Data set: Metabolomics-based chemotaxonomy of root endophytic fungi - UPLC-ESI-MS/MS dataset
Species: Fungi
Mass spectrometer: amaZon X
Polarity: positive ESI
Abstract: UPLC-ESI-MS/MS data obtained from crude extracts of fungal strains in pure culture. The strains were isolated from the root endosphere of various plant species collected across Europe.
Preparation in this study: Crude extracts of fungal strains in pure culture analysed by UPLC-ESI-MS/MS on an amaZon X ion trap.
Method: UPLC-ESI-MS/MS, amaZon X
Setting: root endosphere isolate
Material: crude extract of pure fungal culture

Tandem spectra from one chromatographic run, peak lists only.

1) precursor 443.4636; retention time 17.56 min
227.050 32
261.063 30
262.789 40
275.062 41
306.786 79
313.098 44
329.178 29
343.059 33
367.345 33
385.361 35
399.208 100
425.206 44
427.330 53
441.334 31

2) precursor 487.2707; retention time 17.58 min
264.113 41
287.186 26
305.065 100
315.088 28
329.089 22
429.379 67
437.381 23
440.831 22
441.181 44
445.227 34
467.224 23
468.342 33
469.237 25
485.293 32

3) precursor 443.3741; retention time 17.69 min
261.097 97
306.814 80
311.380 31
329.100 32
359.141 37
383.291 37
385.280 100
399.260 43
408.053 47
423.394 35
424.232 46
426.176 32
427.264 69
441.319 50

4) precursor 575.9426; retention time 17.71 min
195.050 43
266.077 48
393.088 56
405.210 84
447.266 61
501.395 42
517.353 54
531.354 52
533.213 42
546.326 58
556.326 54
558.396 44
559.196 74
574.426 100

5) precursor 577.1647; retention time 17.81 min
195.076 7
235.203 6
265.201 13
393.103 7
405.283 9
455.191 7
530.227 8
531.256 10
533.238 9
538.585 6
557.862 7
558.338 7
559.385 19
575.346 100

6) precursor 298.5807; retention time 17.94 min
124.928 51
147.022 35
155.021 32
155.990 100
186.209 53
198.952 32
236.085 54
238.924 47
241.272 49
251.053 32
271.272 50
279.229 58
280.083 69
291.929 30

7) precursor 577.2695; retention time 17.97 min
265.171 22
313.184 10
339.232 7
393.107 10
449.179 6
554.074 6
555.689 6
556.579 11
557.263 8
557.801 7
559.353 11
572.870 7
574.942 8
575.363 100

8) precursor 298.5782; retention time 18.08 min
147.115 30
148.991 37
175.084 26
179.972 45
199.903 37
214.084 44
233.241 46
238.053 33
276.929 45
278.116 31
279.181 100
280.044 79
281.308 33
285.689 71

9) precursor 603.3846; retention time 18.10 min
222.178 43
265.272 94
280.991 46
431.244 48
505.340 55
527.464 54
529.490 63
557.175 43
578.752 45
580.912 46
581.699 44
585.159 54
585.443 64
601.360 100

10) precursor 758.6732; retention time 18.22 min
373.195 44
660.193 68
665.355 62
678.280 88
700.000 49
705.116 58
711.373 48
712.372 50
722.656 43
738.396 74
738.776 50
739.602 100
739.949 51
740.447 60

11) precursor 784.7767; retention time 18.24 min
585.585 65
599.381 45
653.918 51
725.026 56
738.131 80
739.496 57
762.636 77
764.919 56
766.461 94
766.878 100
767.620 45
769.459 47
774.278 89
775.645 52

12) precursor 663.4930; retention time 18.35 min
336.098 7
495.213 15
496.305 15
543.335 100
544.307 26
545.456 4
549.218 7
551.317 48
552.270 23
583.317 7
607.265 51
607.583 9
608.308 18
647.365 6

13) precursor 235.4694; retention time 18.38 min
131.126 31
147.094 26
157.130 31
159.101 100
161.027 17
175.062 31
176.025 24
185.034 44
189.121 35
191.115 72
193.117 17
203.024 25
207.123 30
218.019 16

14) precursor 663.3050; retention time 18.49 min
320.298 4
495.252 20
496.239 6
499.414 5
543.343 100
544.351 24
545.390 5
551.273 42
551.500 5
552.298 9
583.309 6
607.320 52
608.267 14
647.448 4

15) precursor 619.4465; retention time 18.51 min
499.327 100
499.607 5
500.296 27
501.359 5
519.672 5
521.733 5
539.244 12
556.172 4
570.617 3
572.633 6
573.678 4
574.524 3
597.584 4
605.028 3

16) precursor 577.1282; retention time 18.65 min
455.317 100
456.319 36
457.294 11
479.229 9
495.117 9
495.364 13
496.381 9
530.443 8
553.491 10
553.793 15
558.787 8
559.618 9
560.437 8
575.164 22

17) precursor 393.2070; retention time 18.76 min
225.161 17
267.110 63
268.128 100
269.140 55
279.076 29
281.164 25
282.076 17
339.702 16
346.147 17
365.930 17
366.906 18
376.277 18
377.314 21
381.924 21

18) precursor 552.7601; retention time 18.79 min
361.832 100
453.081 16
490.574 15
490.974 13
491.281 18
491.827 23
492.238 11
492.737 23
493.493 17
494.101 14
496.194 13
512.778 11
523.044 14
523.328 22

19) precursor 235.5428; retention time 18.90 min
157.063 57
159.102 77
165.091 30
175.032 59
176.083 94
185.047 60
188.997 36
189.236 38
189.910 27
191.223 64
203.043 38
207.140 39
216.924 100
217.935 28

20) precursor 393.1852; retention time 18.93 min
149.022 29
215.144 12
239.150 11
251.148 27
267.113 13
268.130 100
269.110 25
279.112 14
335.076 11
361.141 10
374.368 9
375.305 17
376.211 12
377.317 10

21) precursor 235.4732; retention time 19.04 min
129.053 22
131.073 38
135.104 49
147.103 69
151.053 28
159.104 100
175.063 39
176.025 25
179.038 26
189.194 60
203.051 23
207.109 33
208.070 18
217.006 47

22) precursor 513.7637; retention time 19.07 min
413.991 63
474.111 65
476.781 46
479.178 84
485.852 60
486.304 73
492.906 100
495.518 46
497.338 57
497.802 82
502.772 47
504.838 46
505.497 50
508.376 58

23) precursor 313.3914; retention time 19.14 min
109.101 77
139.043 47
143.108 60
187.127 65
215.209 31
227.111 97
230.937 40
239.197 55
257.243 69
258.115 32
267.163 66
285.199 38
295.160 100
305.365 32

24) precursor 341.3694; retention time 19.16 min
117.115 14
123.017 17
139.116 26
162.929 11
191.053 13
201.178 11
249.298 23
250.928 13
277.022 22
295.711 16
296.178 17
313.086 27
322.105 100
339.178 11

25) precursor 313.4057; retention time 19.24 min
121.115 42
123.131 39
152.959 49
159.053 56
197.085 51
228.205 100
252.101 31
254.272 55
257.214 77
258.212 58
267.251 88
289.801 38
295.237 85
296.368 31

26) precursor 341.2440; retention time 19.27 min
109.071 29
121.152 62
154.084 55
157.022 36
166.928 32
199.962 35
247.083 55
265.278 100
268.178 30
295.169 64
297.086 54
299.013 36
310.717 42
322.076 67

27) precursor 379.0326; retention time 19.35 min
131.117 69
171.133 64
194.992 53
229.119 47
253.044 83
253.228 50
255.073 50
282.808 44
295.256 100
309.221 55
334.083 74
341.053 59
358.369 55
361.958 94
